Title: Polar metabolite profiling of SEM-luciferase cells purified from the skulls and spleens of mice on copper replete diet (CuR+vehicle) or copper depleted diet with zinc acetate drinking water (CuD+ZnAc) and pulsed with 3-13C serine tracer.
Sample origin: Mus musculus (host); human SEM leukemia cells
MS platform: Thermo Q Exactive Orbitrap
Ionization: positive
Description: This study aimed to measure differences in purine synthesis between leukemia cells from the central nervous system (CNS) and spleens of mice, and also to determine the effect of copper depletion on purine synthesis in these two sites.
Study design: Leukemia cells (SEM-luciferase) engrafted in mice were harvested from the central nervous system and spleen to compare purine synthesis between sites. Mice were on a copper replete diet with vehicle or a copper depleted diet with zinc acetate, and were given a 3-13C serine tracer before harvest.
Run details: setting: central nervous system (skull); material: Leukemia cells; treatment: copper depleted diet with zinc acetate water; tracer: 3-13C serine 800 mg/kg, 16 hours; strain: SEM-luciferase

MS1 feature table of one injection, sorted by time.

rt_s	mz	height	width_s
15	71.938	1.1e6	14
20	341.300	2.4e5	29
21	269.099	1.5e5	75
26	234.913	3.2e5	92
29	174.127	1.2e5	77
30	71.939	1.2e6	20
30	119.081	1.5e5	12
33	647.482	2.0e5	11
33	313.273	1.2e5	28
35	364.325	1.4e5	68
35	290.874	1.3e5	67
36	168.065	1.3e5	28
36	277.190	1.2e5	75
40	334.281	1.2e5	27
41	230.135	1.2e5	63
42	278.238	2.7e5	58
42	160.901	1.6e5	82
51	135.080	1.4e5	14
54	71.939	1.2e6	32
54	71.938	1.0e6	18
55	420.296	1.3e5	49
58	71.939	1.2e6	7
58	556.408	1.3e5	84
59	98.071	1.2e6	5
59	112.086	8.9e5	15
59	87.091	7.3e5	5
59	103.086	7.2e5	8
59	126.102	5.1e5	7
59	137.082	4.2e5	5
59	110.071	2.4e5	29
59	163.097	2.1e5	16
59	179.092	2.0e5	16
59	156.076	1.9e5	19
59	99.091	1.9e5	15
59	117.065	1.8e5	22
59	138.102	1.7e5	21
59	796.510	1.2e5	89
61	504.330	2.7e5	11
61	517.322	2.6e5	5
61	439.356	1.3e5	48
62	527.401	1.2e5	78
63	440.918	2.7e5	71
63	146.925	1.4e5	29
63	162.091	1.2e5	81
64	85.076	8.5e5	5
68	144.927	1.4e6	88
68	71.939	1.2e6	18
68	647.380	1.9e5	12
68	250.886	1.5e5	89
69	483.379	1.2e5	47
74	371.143	3.0e5	63
74	164.143	1.2e5	53
77	301.129	1.2e5	53
78	112.086	1.4e6	5
78	73.076	1.3e6	6
78	137.082	7.4e5	5
78	122.071	7.1e5	11
78	140.081	6.5e5	11
78	136.086	5.6e5	5
78	154.097	5.5e5	5
78	250.171	4.4e5	82
78	97.076	4.2e5	18
78	163.097	3.9e5	6
78	151.097	3.8e5	5
78	179.092	3.7e5	12
78	152.081	3.2e5	12
78	166.097	3.2e5	25
78	207.122	3.1e5	6
78	125.082	2.9e5	46
78	126.102	2.5e5	16
78	357.130	2.5e5	76
78	150.102	2.4e5	9
78	202.108	2.3e5	8
78	168.112	2.3e5	11
78	149.082	2.3e5	9
78	138.102	2.2e5	20
78	164.081	2.1e5	9
78	115.086	2.1e5	21
78	126.066	2.1e5	42
78	127.086	1.9e5	58
78	156.076	1.9e5	8
78	142.097	1.4e5	19
78	139.086	1.4e5	13
78	89.071	1.3e5	14
78	99.055	1.2e5	28
79	85.076	7.9e5	7
79	168.945	2.7e5	84
83	647.380	1.4e5	7
84	385.159	1.6e5	82
84	182.080	1.5e5	84
85	71.939	1.1e6	15
85	71.938	8.2e5	20
86	98.071	1.2e6	5
86	266.165	2.0e5	71
90	369.365	1.4e5	89
91	333.286	1.4e5	64
92	179.092	1.5e5	11
92	256.169	1.3e5	82
92	175.097	1.2e5	9
93	298.335	2.4e5	43
